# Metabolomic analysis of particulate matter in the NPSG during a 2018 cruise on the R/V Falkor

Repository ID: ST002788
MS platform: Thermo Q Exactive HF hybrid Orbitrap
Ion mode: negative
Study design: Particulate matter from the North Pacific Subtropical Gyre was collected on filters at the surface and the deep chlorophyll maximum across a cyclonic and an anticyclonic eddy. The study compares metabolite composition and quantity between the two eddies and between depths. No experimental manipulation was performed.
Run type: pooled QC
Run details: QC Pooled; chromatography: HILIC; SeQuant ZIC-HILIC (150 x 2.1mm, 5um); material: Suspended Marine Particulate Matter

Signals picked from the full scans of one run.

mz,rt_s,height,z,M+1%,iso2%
135.056,908,1.4e5,-,-,-
166.062,908,1.3e5,-,-,-
133.059,908,1.1e5,-,-,-
103.003,908,1.1e5,-,-,-
61.027,909,2.7e5,-,-,-
113.060,909,8.6e4,-,-,-
172.957,910,1.5e5,-,-,-
227.441,911,2.1e5,-,-,-
114.935,912,2.5e5,-,-,-
60.974,912,1.8e5,-,-,-
160.979,912,1.0e5,-,-,-
207.953,912,8.6e4,-,-,-
149.994,912,9.3e4,-,-,-
194.930,912,7.1e4,-,-,-
133.984,913,5.2e5,-,-,-
105.935,913,1.2e5,-,-,-
284.268,913,9.3e4,-,-,-
185.154,914,7.4e4,-,-,-
87.019,915,9.4e4,-,-,-
128.034,916,1.2e5,-,-,-
164.046,917,1.2e5,-,-,-
103.003,917,8.0e4,-,-,-
116.019,918,1.2e5,-,-,-
94.004,918,7.8e4,-,-,-
156.000,919,1.7e5,-,-,-
103.039,919,9.3e4,-,-,-
560.876,919,7.5e4,-,-,-
60.870,920,5.3e5,-,-,-
61.010,920,1.4e5,-,-,-
348.870,920,1.2e5,-,-,-
61.017,921,4.1e5,-,-,-
256.947,921,1.2e5,-,-,-
135.982,921,1.0e5,-,-,-
111.044,921,7.0e4,-,-,-
60.974,922,2.0e5,-,-,-
273.135,922,7.2e4,-,-,-
161.082,922,1.9e5,-,-,-
158.008,922,1.2e5,-,-,-
134.071,922,9.6e4,-,-,-
60.967,924,5.5e5,-,-,-
61.017,924,5.4e5,-,-,-
174.941,924,1.0e5,-,-,-
115.075,925,3.7e5,-,-,-
114.935,925,2.1e5,-,-,-
346.872,925,1.8e5,-,-,-
207.953,925,1.1e5,-,-,-
157.086,925,9.5e4,-,-,-
112.039,925,8.0e4,-,-,-
60.870,926,4.9e5,-,-,-
289.130,926,9.8e4,-,-,-
149.962,927,1.5e5,-,-,-
117.003,927,1.2e5,-,-,-
257.939,927,9.5e4,-,-,-
61.036,928,1.9e5,-,-,-
198.956,928,1.1e5,-,-,-
96.911,929,1.9e5,-,-,-
69.008,929,1.8e5,-,-,-
67.029,929,1.5e5,-,-,-
161.046,929,1.1e5,-,-,-
89.013,929,9.2e4,-,-,-
66.009,930,4.7e5,-,-,-
94.913,930,2.0e5,-,-,-
61.010,930,1.0e5,-,-,-
164.046,930,8.8e4,-,-,-
82.029,931,6.2e5,-,-,-
146.035,931,1.7e5,-,-,-
113.035,931,1.3e5,-,-,-
108.056,931,9.3e4,-,-,-
72.008,931,8.6e4,-,-,-
98.966,932,2.1e5,-,-,-
194.905,932,9.6e4,-,-,-
84.019,933,1.4e5,-,-,-
137.940,933,1.2e5,-,-,-
187.097,934,8.2e4,-,-,-
60.980,935,1.5e5,-,-,-
60.870,936,5.7e5,-,-,-
107.037,937,1.1e5,-,-,-
191.057,938,1.4e5,-,-,-
184.062,938,1.2e5,-,-,-
157.086,938,7.0e4,-,-,-
96.976,939,8.4e4,-,-,-
231.088,939,7.5e4,-,-,-
114.935,940,2.0e5,-,-,-
123.019,940,1.4e5,-,-,-
110.043,940,1.3e5,-,-,-
160.062,940,1.0e5,-,-,-
72.008,940,1.0e5,-,-,-
284.268,940,9.8e4,-,-,-
272.925,941,8.6e4,-,-,-
61.002,942,3.2e5,-,-,-
60.957,942,2.8e5,-,-,-
60.979,943,1.4e5,-,-,-
159.067,944,5.5e5,-,-,-
162.067,944,4.2e5,-,-,-
146.072,944,2.5e5,-,-,-
135.056,944,2.0e5,-,-,-
60.974,944,1.7e5,-,-,-
139.051,944,1.6e5,-,-,-
61.009,944,1.3e5,-,-,-
80.011,944,1.2e5,-,-,-
94.029,944,1.2e5,-,-,-
100.039,944,1.1e5,-,-,-
119.061,944,9.7e4,-,-,-
155.071,944,9.0e4,-,-,-
90.009,945,4.4e5,-,-,-
133.051,945,4.4e5,-,-,-
189.078,945,3.4e5,-,-,-
116.024,945,2.9e5,-,-,-
146.035,945,2.2e5,-,-,-
117.928,945,1.4e5,-,-,-
183.067,945,1.2e5,-,-,-
209.009,946,1.2e5,-,-,-
96.976,946,8.9e4,-,-,-
116.019,947,1.3e5,-,-,-
187.097,948,1.1e5,-,-,-
160.979,948,8.5e4,-,-,-
174.940,948,6.3e4,-,-,-
114.935,949,2.3e5,-,-,-
90.009,950,6.0e5,-,-,-
93.008,950,3.5e5,-,-,-
133.040,950,2.8e5,-,-,-
89.013,950,2.1e5,-,-,-
96.056,950,1.7e5,-,-,-
152.046,950,1.4e5,-,-,-
115.029,950,1.4e5,-,-,-
110.043,950,1.3e5,-,-,-
140.046,950,1.3e5,-,-,-
134.071,950,1.3e5,-,-,-
108.039,950,1.2e5,-,-,-
289.130,950,1.2e5,-,-,-
147.067,952,3.1e5,-,-,-
187.062,952,2.6e5,-,-,-
198.078,952,2.1e5,-,-,-
172.062,952,2.1e5,-,-,-
173.083,952,1.8e5,-,-,-
119.024,952,1.7e5,-,-,-
174.067,952,1.6e5,-,-,-
178.062,952,1.5e5,-,-,-
150.030,952,1.5e5,-,-,-
256.947,952,1.3e5,-,-,-
200.094,952,1.3e5,-,-,-
80.011,952,1.2e5,-,-,-
150.067,953,4.7e5,-,-,-
124.051,953,3.8e5,-,-,-
110.035,953,3.5e5,-,-,-
96.008,953,2.3e5,-,-,-
72.008,953,1.0e5,-,-,-
113.060,953,8.9e4,-,-,-
87.019,953,8.8e4,-,-,-
60.967,955,5.9e5,-,-,-
187.097,955,8.7e4,-,-,-
60.870,956,6.0e5,-,-,-
61.027,956,2.6e5,-,-,-
61.017,957,4.1e5,-,-,-
147.029,957,1.2e5,-,-,-
207.953,957,1.1e5,-,-,-
61.006,959,1.4e5,-,-,-
84.019,959,1.1e5,-,-,-
120.019,959,7.8e4,-,-,-
134.071,961,1.7e5,-,-,-
83.993,961,1.3e5,-,-,-
107.024,963,4.5e5,-,-,-
119.024,963,3.0e5,-,-,-
93.033,963,2.7e5,-,-,-
60.974,963,1.8e5,-,-,-
119.061,963,1.4e5,-,-,-
108.039,963,1.3e5,-,-,-
123.019,963,1.3e5,-,-,-
142.040,963,1.2e5,-,-,-
191.093,963,1.0e5,-,-,-
136.076,963,9.8e4,-,-,-
137.035,963,2.0e5,-,-,-
94.913,963,9.5e4,-,-,-
61.017,964,3.0e5,-,-,-
227.443,964,1.8e5,-,-,-
284.268,964,8.3e4,-,-,-
130.040,966,6.0e5,-,-,-
171.067,966,5.9e5,-,-,-
157.051,966,5.0e5,-,-,-
107.043,966,3.9e5,-,-,-
162.067,966,3.8e5,-,-,-
121.040,966,3.3e5,-,-,-
149.046,966,2.5e5,-,-,-
144.056,966,2.4e5,-,-,-
61.027,966,2.1e5,-,-,-
190.073,966,2.1e5,-,-,-
166.062,966,2.1e5,-,-,-
184.062,966,1.9e5,-,-,-
158.047,966,1.6e5,-,-,-
158.008,966,1.5e5,-,-,-
94.029,966,1.4e5,-,-,-
210.078,966,1.3e5,-,-,-
108.056,966,1.3e5,-,-,-
174.067,966,1.1e5,-,-,-
219.088,966,9.5e4,-,-,-
93.008,967,3.0e5,-,-,-
138.030,967,1.5e5,-,-,-
128.034,967,1.2e5,-,-,-
208.950,967,1.1e5,-,-,-
188.058,967,1.1e5,-,-,-
243.124,967,8.6e4,-,-,-
113.023,967,6.1e4,-,-,-
60.976,970,1.5e5,-,-,-
289.130,970,1.1e5,-,-,-
174.941,970,8.7e4,-,-,-
171.102,972,1.1e5,-,-,-
115.075,973,4.4e5,-,-,-
215.093,973,1.6e5,-,-,-
67.029,973,1.2e5,-,-,-
87.044,974,3.1e5,-,-,-
256.237,974,1.2e5,-,-,-
117.003,974,9.4e4,-,-,-
121.029,974,2.3e5,-,-,-
80.011,974,1.3e5,-,-,-
72.008,974,1.3e5,-,-,-
116.019,974,8.9e4,-,-,-
60.980,975,1.6e5,-,-,-
116.933,975,1.4e5,-,-,-
61.010,976,1.6e5,-,-,-
165.078,976,9.9e4,-,-,-
273.135,976,8.7e4,-,-,-
110.035,977,3.1e5,-,-,-
134.072,977,1.4e5,-,-,-
191.057,977,1.3e5,-,-,-
100.003,977,1.3e5,-,-,-
83.993,977,1.2e5,-,-,-
150.030,977,1.2e5,-,-,-
123.019,977,1.2e5,-,-,-
140.046,977,1.1e5,-,-,-
103.039,977,1.1e5,-,-,-
157.086,977,1.0e5,-,-,-
119.024,977,9.7e4,-,-,-
225.090,977,8.7e4,-,-,-
110.024,977,8.3e4,-,-,-
239.106,977,8.3e4,-,-,-
187.097,977,7.6e4,-,-,-
166.054,978,1.4e5,-,-,-
90.009,979,5.6e5,-,-,-
146.072,979,3.1e5,-,-,-
202.073,979,3.0e5,-,-,-
89.013,979,2.7e5,-,-,-
216.089,979,2.0e5,-,-,-
97.065,979,1.3e5,-,-,-
142.040,979,1.2e5,-,-,-
191.093,979,1.1e5,-,-,-
200.094,979,1.0e5,-,-,-
136.076,979,9.1e4,-,-,-
159.067,980,4.9e5,-,-,-
175.062,980,4.4e5,-,-,-
133.040,980,2.3e5,-,-,-
61.009,980,1.9e5,-,-,-
108.039,981,1.3e5,-,-,-
159.031,981,1.1e5,-,-,-
83.049,981,1.1e5,-,-,-
60.957,982,2.2e5,-,-,-
160.062,982,1.2e5,-,-,-
133.059,983,1.6e5,-,-,-
69.008,983,1.6e5,-,-,-
178.062,983,1.1e5,-,-,-
188.058,983,9.9e4,-,-,-
60.974,984,1.7e5,-,-,-
96.976,984,9.6e4,-,-,-
94.963,984,1.4e5,-,-,-
112.039,985,7.0e4,-,-,-
60.870,986,5.7e5,-,-,-
171.102,986,1.0e5,-,-,-
208.950,986,9.9e4,-,-,-
117.003,986,9.0e4,-,-,-
174.067,987,1.4e5,-,-,-
226.055,987,8.9e4,-,-,-
272.925,987,8.4e4,-,-,-
207.953,988,1.1e5,-,-,-
136.939,988,9.1e4,-,-,-
60.974,989,1.6e5,-,-,-
92.959,989,1.2e5,-,-,-
90.009,990,4.6e5,-,-,-
93.008,990,3.9e5,-,-,-
61.027,990,2.4e5,-,-,-
60.967,991,4.8e5,-,-,-
192.972,993,2.1e5,-,-,-
100.039,993,1.2e5,-,-,-
61.036,994,2.1e5,-,-,-
137.940,994,1.2e5,-,-,-
65.997,994,4.8e5,-,-,-
107.024,994,4.6e5,-,-,-
110.035,994,4.5e5,-,-,-
108.019,994,4.3e5,-,-,-
123.055,994,4.3e5,-,-,-
189.078,994,3.8e5,-,-,-
138.066,994,3.2e5,-,-,-
172.062,994,3.0e5,-,-,-
160.051,994,3.0e5,-,-,-
99.019,994,2.9e5,-,-,-
177.078,994,2.8e5,-,-,-
111.019,994,2.5e5,-,-,-
164.046,994,2.3e5,-,-,-
150.030,994,2.1e5,-,-,-
184.062,994,2.1e5,-,-,-
152.046,994,2.0e5,-,-,-
113.035,994,1.8e5,-,-,-
94.913,994,1.7e5,-,-,-
123.019,994,1.7e5,-,-,-
140.046,994,1.4e5,-,-,-
134.071,994,1.3e5,-,-,-
166.062,994,1.3e5,-,-,-
94.029,994,1.2e5,-,-,-
72.008,994,1.1e5,-,-,-
156.056,995,1.2e5,-,-,-
60.975,996,1.3e5,-,-,-
256.237,996,1.2e5,-,-,-
156.942,997,3.3e5,-,-,-
346.872,997,3.0e5,-,-,-
348.870,997,2.3e5,-,-,-
227.444,997,1.6e5,-,-,-
60.979,997,1.3e5,-,-,-
138.019,997,1.2e5,-,-,-
61.004,999,2.1e5,-,-,-
60.979,999,1.4e5,-,-,-
208.949,999,1.0e5,-,-,-
96.911,1000,1.1e5,-,-,-
87.019,1001,1.2e5,-,-,-
116.019,1002,1.2e5,-,-,-
135.982,1002,9.3e4,-,-,-
207.953,1003,6.8e4,-,-,-
158.008,1004,1.2e5,-,-,-
190.918,1004,7.2e4,-,-,-
219.088,1005,1.1e5,-,-,-
103.039,1005,9.4e4,-,-,-
187.097,1005,9.4e4,-,-,-
113.060,1005,8.9e4,-,-,-
83.993,1006,1.3e5,-,-,-
72.008,1006,1.3e5,-,-,-
117.003,1006,1.0e5,-,-,-
191.975,1007,1.9e5,-,-,-
61.027,1008,2.4e5,-,-,-
96.056,1008,1.9e5,-,-,-
60.974,1008,1.8e5,-,-,-
100.039,1008,1.3e5,-,-,-
139.050,1008,1.2e5,-,-,-
289.130,1009,1.1e5,-,-,-
163.062,1010,6.0e5,-,-,-
90.009,1010,3.5e5,-,-,-
173.104,1010,2.3e5,-,-,-
198.078,1010,1.8e5,-,-,-
173.082,1010,1.8e5,-,-,-
191.057,1010,1.3e5,-,-,-
208.950,1010,7.3e4,-,-,-
134.035,1011,5.8e5,-,-,-
118.040,1011,5.8e5,-,-,-
121.051,1011,5.7e5,-,-,-
130.040,1011,5.2e5,-,-,-
159.067,1011,5.2e5,-,-,-
133.051,1011,5.0e5,-,-,-
171.067,1011,4.3e5,-,-,-
175.062,1011,3.8e5,-,-,-
147.067,1011,3.2e5,-,-,-
93.008,1011,2.9e5,-,-,-
160.051,1011,2.9e5,-,-,-
202.073,1011,2.6e5,-,-,-
161.046,1011,2.5e5,-,-,-
216.089,1011,2.4e5,-,-,-
116.024,1011,1.9e5,-,-,-
133.059,1011,1.8e5,-,-,-
164.046,1011,1.6e5,-,-,-
166.062,1011,1.5e5,-,-,-
94.913,1011,1.3e5,-,-,-
166.054,1011,1.2e5,-,-,-
135.056,1011,1.2e5,-,-,-
134.071,1011,1.2e5,-,-,-
94.029,1011,1.1e5,-,-,-
164.082,1011,9.7e4,-,-,-
160.062,1011,9.2e4,-,-,-
150.030,1011,8.8e4,-,-,-
188.058,1011,8.6e4,-,-,-
84.019,1012,1.2e5,-,-,-
105.935,1012,1.0e5,-,-,-
134.981,1013,6.0e5,-,-,-
97.065,1013,1.5e5,-,-,-
160.979,1014,1.3e5,-,-,-
107.037,1014,1.2e5,-,-,-
243.124,1014,9.4e4,-,-,-
61.027,1015,2.9e5,-,-,-
61.009,1015,1.4e5,-,-,-
213.150,1015,1.4e5,-,-,-
171.102,1015,1.0e5,-,-,-
87.019,1017,1.5e5,-,-,-
116.933,1017,1.5e5,-,-,-
130.040,1019,6.0e5,-,-,-
219.088,1019,1.2e5,-,-,-
61.009,1020,1.4e5,-,-,-
61.017,1022,5.9e5,-,-,-
256.947,1022,1.1e5,-,-,-
80.011,1023,1.2e5,-,-,-
89.013,1024,2.2e5,-,-,-
216.089,1024,1.7e5,-,-,-
174.067,1024,1.5e5,-,-,-
228.089,1024,1.4e5,-,-,-
183.067,1024,1.2e5,-,-,-
96.911,1025,1.1e5,-,-,-
136.076,1025,8.7e4,-,-,-
